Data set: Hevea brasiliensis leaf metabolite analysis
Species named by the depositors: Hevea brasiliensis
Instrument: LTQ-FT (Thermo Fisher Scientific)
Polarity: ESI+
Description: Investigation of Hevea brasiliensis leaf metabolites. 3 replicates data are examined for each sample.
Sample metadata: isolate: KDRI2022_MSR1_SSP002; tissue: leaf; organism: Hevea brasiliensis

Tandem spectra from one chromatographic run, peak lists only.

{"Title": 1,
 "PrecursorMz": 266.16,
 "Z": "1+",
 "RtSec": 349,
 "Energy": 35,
 "mz_array": [81.12,85.09,87.05,97.09,99.05,103.10,104.12,109.11,125.18,127.04,129.12,141.15,153.10,171.07,176.17],
 "intensity_array": [0.06,0.26,0.32,0.10,0.18,0.04,1.00,0.16,0.04,0.23,0.13,0.07,0.03,0.07,0.06]}

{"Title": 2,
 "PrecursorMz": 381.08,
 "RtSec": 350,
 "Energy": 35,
 "mz_array": [211.00,247.92,249.01,269.08,282.98,290.48,291.19,305.17,311.95,312.96,345.07,363.15],
 "intensity_array": [0.04,0.17,0.04,0.06,0.06,0.47,0.05,0.04,0.30,1.00,0.03,0.05]}

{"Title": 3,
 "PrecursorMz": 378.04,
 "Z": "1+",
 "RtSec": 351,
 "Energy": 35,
 "mz_array": [309.97],
 "intensity_array": [1.00]}

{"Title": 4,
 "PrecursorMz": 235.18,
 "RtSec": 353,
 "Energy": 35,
 "mz_array": [86.09],
 "intensity_array": [1.00]}

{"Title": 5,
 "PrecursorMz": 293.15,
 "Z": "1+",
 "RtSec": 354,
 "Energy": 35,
 "mz_array": [130.01,147.09,203.00,275.10],
 "intensity_array": [0.06,1.00,0.26,0.16]}

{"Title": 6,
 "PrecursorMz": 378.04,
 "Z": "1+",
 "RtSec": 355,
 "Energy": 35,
 "mz_array": [309.96],
 "intensity_array": [1.00]}

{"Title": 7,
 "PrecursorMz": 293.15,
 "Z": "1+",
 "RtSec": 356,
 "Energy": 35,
 "mz_array": [130.10,147.04,203.11,275.04],
 "intensity_array": [0.07,1.00,0.26,0.11]}

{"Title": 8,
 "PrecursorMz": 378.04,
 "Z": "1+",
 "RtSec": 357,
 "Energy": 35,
 "mz_array": [309.98],
 "intensity_array": [1.00]}

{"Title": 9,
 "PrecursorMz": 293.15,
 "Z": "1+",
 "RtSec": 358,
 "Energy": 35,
 "mz_array": [130.11,147.06,203.05,233.15,275.10],
 "intensity_array": [0.07,1.00,0.66,0.04,0.24]}

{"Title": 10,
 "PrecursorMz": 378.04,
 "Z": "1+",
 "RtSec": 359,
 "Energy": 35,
 "mz_array": [309.97],
 "intensity_array": [1.00]}

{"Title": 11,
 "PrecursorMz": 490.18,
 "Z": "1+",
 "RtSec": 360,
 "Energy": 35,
 "mz_array": [148.07],
 "intensity_array": [1.00]}

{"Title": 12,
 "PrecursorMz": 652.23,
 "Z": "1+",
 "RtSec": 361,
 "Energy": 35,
 "mz_array": [253.04,271.17,288.76,306.83,324.95,342.85,381.42,396.42,408.44,431.36,433.55,440.19,449.15,468.56,486.70,504.88,519.15,554.13,625.43,633.97,634.58,635.41],
 "intensity_array": [0.07,0.09,0.35,0.08,1.00,0.18,0.04,0.05,0.04,0.09,0.05,0.07,0.14,0.08,0.25,0.10,0.06,0.10,0.13,0.18,0.10,0.04]}

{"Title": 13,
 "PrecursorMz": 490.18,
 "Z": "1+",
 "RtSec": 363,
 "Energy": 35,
 "mz_array": [148.07],
 "intensity_array": [1.00]}

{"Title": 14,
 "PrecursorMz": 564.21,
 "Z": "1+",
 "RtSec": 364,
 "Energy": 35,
 "mz_array": [163.02,254.99,324.95,416.28,416.89],
 "intensity_array": [0.05,1.00,0.04,0.05,0.27]}

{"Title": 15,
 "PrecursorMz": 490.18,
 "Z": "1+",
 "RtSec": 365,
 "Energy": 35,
 "mz_array": [148.07,472.10],
 "intensity_array": [1.00,0.03]}

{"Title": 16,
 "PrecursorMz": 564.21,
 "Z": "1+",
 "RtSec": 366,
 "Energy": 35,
 "mz_array": [162.96,254.96,324.84,416.23,416.89],
 "intensity_array": [0.03,1.00,0.06,0.04,0.28]}

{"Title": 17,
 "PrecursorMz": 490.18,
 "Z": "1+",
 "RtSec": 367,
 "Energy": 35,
 "mz_array": [148.11],
 "intensity_array": [1.00]}

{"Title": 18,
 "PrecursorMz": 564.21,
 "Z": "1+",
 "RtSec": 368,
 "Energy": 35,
 "mz_array": [254.50,255.10,324.92,416.83,546.01],
 "intensity_array": [0.20,1.00,0.08,0.42,0.11]}

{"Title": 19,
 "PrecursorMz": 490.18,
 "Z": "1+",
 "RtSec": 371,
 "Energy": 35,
 "mz_array": [148.08,471.95],
 "intensity_array": [1.00,0.03]}

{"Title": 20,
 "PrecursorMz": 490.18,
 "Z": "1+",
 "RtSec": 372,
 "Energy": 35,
 "mz_array": [148.07,471.94],
 "intensity_array": [1.00,0.03]}

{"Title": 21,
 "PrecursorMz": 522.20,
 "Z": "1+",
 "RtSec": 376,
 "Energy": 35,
 "mz_array": [198.92,324.91,342.96,347.33,359.88,364.45,402.83,441.26,462.41,464.65,493.82,504.15],
 "intensity_array": [0.14,1.00,0.31,0.22,0.28,0.25,0.16,0.10,0.20,0.14,0.11,0.55]}

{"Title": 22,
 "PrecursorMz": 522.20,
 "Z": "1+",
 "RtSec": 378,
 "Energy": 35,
 "mz_array": [233.17,297.35,324.78,343.27,350.69,391.40,486.58],
 "intensity_array": [0.46,0.63,0.38,1.00,0.89,0.33,0.54]}

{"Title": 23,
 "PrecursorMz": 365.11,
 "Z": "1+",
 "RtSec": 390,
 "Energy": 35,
 "mz_array": [185.14,203.06],
 "intensity_array": [0.62,1.00]}

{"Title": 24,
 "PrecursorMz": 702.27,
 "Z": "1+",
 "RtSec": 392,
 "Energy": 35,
 "mz_array": [379.36,539.61,541.26,575.42,606.41],
 "intensity_array": [0.63,0.08,1.00,0.07,0.29]}

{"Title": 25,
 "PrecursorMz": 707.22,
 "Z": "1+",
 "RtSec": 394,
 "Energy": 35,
 "mz_array": [364.91,383.16,424.87,467.37,525.26,526.08,527.13,543.33,545.09,707.33],
 "intensity_array": [0.24,0.09,0.04,0.17,0.25,0.07,0.60,0.29,1.00,0.18]}

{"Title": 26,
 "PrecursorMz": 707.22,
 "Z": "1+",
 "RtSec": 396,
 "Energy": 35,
 "mz_array": [240.14,363.20,365.11,380.91,383.53,424.97,455.04,525.66,527.27,543.07,544.95,557.13,565.48,609.26,615.50,644.37],
 "intensity_array": [0.09,0.63,0.30,0.08,0.14,1.00,0.09,0.46,0.75,0.36,0.24,0.14,0.14,0.15,0.15,0.13]}

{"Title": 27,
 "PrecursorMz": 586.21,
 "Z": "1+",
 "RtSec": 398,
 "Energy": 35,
 "mz_array": [227.29,288.04,321.37,333.15,342.29,343.23,369.27,381.31,412.24,419.87,424.17,427.10,448.52,496.19,498.47,514.03,524.12,526.31,540.32,541.90,568.13],
 "intensity_array": [0.52,0.07,0.12,0.14,0.23,0.18,0.19,0.36,0.75,0.15,0.14,0.11,0.11,0.87,0.18,0.27,0.69,0.21,0.11,0.12,1.00]}

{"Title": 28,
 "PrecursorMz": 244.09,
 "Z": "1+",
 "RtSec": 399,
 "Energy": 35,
 "mz_array": [129.10,130.07,181.07,198.12,227.05],
 "intensity_array": [0.17,0.44,0.03,0.15,1.00]}

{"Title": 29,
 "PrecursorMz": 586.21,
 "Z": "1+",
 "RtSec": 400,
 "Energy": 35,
 "mz_array": [244.04,309.07,319.97,322.16,325.17,329.26,342.08,343.10,394.10,396.20,424.37,424.99,433.20,436.10,439.27,450.16,457.16,471.36,504.87,513.63,555.63,574.81],
 "intensity_array": [0.98,0.37,0.28,0.25,0.36,0.68,0.81,0.39,0.26,0.44,0.21,0.44,0.30,0.26,0.22,0.32,0.78,0.27,0.54,0.25,1.00,0.78]}

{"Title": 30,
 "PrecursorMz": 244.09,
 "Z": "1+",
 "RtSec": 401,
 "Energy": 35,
 "mz_array": [129.11,130.13,181.11,198.08,227.09],
 "intensity_array": [0.18,0.46,0.03,0.15,1.00]}
